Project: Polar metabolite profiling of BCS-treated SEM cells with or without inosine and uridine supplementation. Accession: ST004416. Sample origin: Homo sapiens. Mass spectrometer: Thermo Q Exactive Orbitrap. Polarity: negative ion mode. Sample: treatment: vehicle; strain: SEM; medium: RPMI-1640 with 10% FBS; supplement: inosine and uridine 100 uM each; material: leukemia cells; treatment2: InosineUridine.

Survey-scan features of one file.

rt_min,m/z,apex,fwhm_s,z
10.53,372.003,1.1e5,28,-
10.53,202.037,7.7e4,90,-
10.55,341.073,8.8e5,16,1
10.55,689.007,1.3e5,25,-
10.55,336.327,1.1e5,22,-
10.55,461.057,1.1e5,38,-
10.55,299.041,1.1e5,19,-
10.55,521.059,9.5e4,73,-
10.55,139.005,8.7e4,15,-
10.55,388.966,8.3e4,33,-
10.55,206.031,6.7e4,16,-
10.55,185.083,5.2e4,11,-
10.57,128.000,1.1e5,70,-
10.57,93.035,8.5e4,78,-
10.57,193.009,7.2e4,89,-
10.57,153.994,6.1e4,9,-
10.57,288.975,5.8e4,9,-
10.59,285.073,2.2e5,13,-
10.59,169.989,6.0e4,14,-
10.59,187.098,5.9e4,11,-
10.59,100.012,4.4e4,18,-
10.61,275.041,2.2e5,32,-
10.61,451.073,1.7e5,29,-
10.61,407.083,7.5e4,88,-
10.61,144.032,6.5e4,47,-
10.61,172.987,6.4e4,25,-
10.61,351.056,6.3e4,25,-
10.61,119.036,6.2e4,24,-
10.61,94.030,5.2e4,31,-
10.63,334.010,1.2e6,15,-
10.63,87.009,7.7e5,26,-
10.63,303.083,6.3e5,15,1
10.63,295.885,2.2e5,42,-
10.63,115.041,1.1e5,9,-
10.63,326.964,1.0e5,34,-
10.63,124.005,7.5e4,14,-
10.63,123.903,7.3e4,65,-
10.63,395.083,6.2e4,11,-
10.63,603.991,5.7e4,7,-
10.63,99.020,5.2e4,13,-
